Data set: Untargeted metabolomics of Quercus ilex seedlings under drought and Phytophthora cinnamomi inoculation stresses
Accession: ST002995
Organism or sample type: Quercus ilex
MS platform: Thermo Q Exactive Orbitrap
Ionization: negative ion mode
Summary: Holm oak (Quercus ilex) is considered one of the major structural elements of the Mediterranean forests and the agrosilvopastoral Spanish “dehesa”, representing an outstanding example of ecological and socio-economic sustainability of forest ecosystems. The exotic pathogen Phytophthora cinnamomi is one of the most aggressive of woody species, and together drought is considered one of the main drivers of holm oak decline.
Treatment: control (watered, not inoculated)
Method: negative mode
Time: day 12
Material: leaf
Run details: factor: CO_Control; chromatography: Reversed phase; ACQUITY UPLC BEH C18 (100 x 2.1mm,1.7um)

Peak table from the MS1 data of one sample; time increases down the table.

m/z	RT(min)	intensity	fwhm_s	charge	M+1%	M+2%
355.0669	3.71	8.6e5	5	1	20	-
575.1192	3.71	2.6e6	13	-	-	-
863.2049	3.72	5.0e6	2	1	43	-
576.1265	3.72	4.3e6	9	2	67	-
739.1877	3.73	8.6e5	8	1	36	18
108.0216	3.73	8.4e5	2	-	-	-
451.1244	3.74	2.7e6	3	1	23	4
528.0359	3.74	1.6e6	3	2	50	-
417.1037	3.74	1.5e6	5	1	21	-
137.0243	3.74	6.2e6	4	1	8	-
652.0886	3.74	9.4e5	3	2	81	-
319.0854	3.75	1.9e6	4	1	15	6
112.9819	3.75	1.7e6	11	-	-	-
571.1302	3.76	3.6e6	3	1	29	8
933.0637	3.76	2.4e6	3	2	97	-
311.1346	3.76	1.3e6	4	1	14	-
384.9866	3.76	1.2e6	4	-	-	-
751.1514	3.76	3.3e6	4	1	37	13
664.0707	3.76	3.0e6	3	2	65	-
353.0487	3.76	2.7e6	4	1	15	-
963.1754	3.76	1.7e6	3	1	56	15
399.0541	3.76	1.2e6	5	-	-	-
447.1142	3.76	1.1e6	5	1	25	-
91.0036	3.77	6.7e6	19	-	-	-
108.0217	3.77	1.1e6	3	-	-	-
359.0982	3.78	1.6e6	4	-	-	-
475.0336	3.78	8.8e5	3	2	61	-
624.0755	3.78	1.3e6	3	2	69	-
183.0661	3.78	9.1e5	4	1	11	-
652.0584	3.79	3.7e6	3	2	56	-
614.0608	3.80	2.8e6	3	2	69	-
371.0981	3.80	2.1e6	4	1	17	-
652.5290	3.81	8.6e5	3	2	56	-
395.1920	3.81	4.5e6	4	1	20	4
194.9464	3.81	1.4e6	11	-	-	-
720.1589	3.82	5.6e6	6	2	79	-
112.9818	3.82	1.8e6	8	-	-	-
112.9821	3.83	2.1e6	2	-	-	-
113.9887	3.84	6.2e6	13	-	-	-
78.9590	3.84	2.7e6	28	-	-	-
721.1399	3.84	1.1e6	3	1	53	-
401.1088	3.84	3.9e6	4	1	20	3
164.9569	3.84	2.2e6	11	-	-	-
747.6030	3.84	2.0e6	3	-	-	-
748.1047	3.84	8.1e5	3	-	-	-
174.9560	3.85	1.4e6	12	-	-	-
373.1138	3.85	1.0e6	4	1	16	-
309.1190	3.86	4.9e6	4	1	14	2
725.1723	3.86	3.4e6	6	1	34	-
864.1906	3.86	1.3e6	6	2	95	-
633.0732	3.86	4.2e6	3	1	28	7
316.0328	3.86	1.4e6	4	2	41	-
189.0768	3.88	4.3e6	4	1	9	-
241.0717	3.88	2.6e6	4	1	13	-
147.0662	3.88	1.9e6	4	1	9	-
611.0676	3.88	1.0e6	3	2	55	-
783.0683	3.88	8.7e5	7	-	-	-
210.0407	3.89	2.3e6	3	1	11	-
508.1009	3.89	9.4e5	5	-	-	-
723.1561	3.89	8.5e5	5	1	33	-
591.1144	3.89	5.8e6	4	1	37	-
859.0741	3.89	1.6e6	2	2	76	-
890.1255	3.89	8.9e5	5	2	113	-
399.1507	3.89	7.9e5	4	1	17	-
305.0667	3.89	7.9e5	9	-	-	-
451.2185	3.90	1.9e6	3	1	22	-
584.1247	3.90	1.6e6	9	2	80	-
651.0510	3.90	4.4e6	2	2	55	-
613.0536	3.90	3.7e6	2	2	59	-
601.0547	3.90	1.8e6	3	2	57	-
517.1770	3.90	1.3e6	3	-	-	-
457.1926	3.90	9.1e5	3	1	28	-
576.1272	3.91	7.2e6	4	2	63	-
346.1140	3.91	1.6e6	3	1	15	-
110.9758	3.91	1.1e6	41	-	-	-
411.1295	3.91	8.9e5	3	-	-	-
609.0523	3.91	8.2e5	4	2	44	-
300.1087	3.91	5.2e6	3	1	14	-
747.1009	3.92	7.9e6	2	2	61	-
746.5956	3.92	3.2e6	3	-	-	-
91.0036	3.92	6.2e6	3	-	-	-
137.0241	3.92	5.8e6	1	1	15	-
355.0668	3.92	2.4e6	3	1	18	-
295.0456	3.92	1.3e6	3	-	-	-
483.0784	3.92	8.6e5	2	-	-	-
721.6675	3.92	8.5e5	2	-	-	-
419.0982	3.93	4.0e6	5	1	28	-
892.1394	3.93	2.8e6	3	2	87	-
265.0747	3.93	2.6e6	2	-	-	-
1017.2107	3.93	1.1e6	3	1	47	-
213.0404	3.93	9.2e5	2	-	-	-
297.0252	3.93	8.0e5	3	-	-	-
110.9756	3.93	3.4e6	2	-	-	-
112.9894	3.93	2.3e6	6	-	-	-
117.9286	3.94	2.3e6	5	-	-	-
612.0749	3.94	1.5e6	5	-	-	-
609.1251	3.94	1.1e6	3	1	31	-
408.0095	3.94	9.8e5	5	-	-	-
587.1369	3.94	8.9e5	3	-	-	-
371.0982	3.94	8.8e5	3	-	-	-
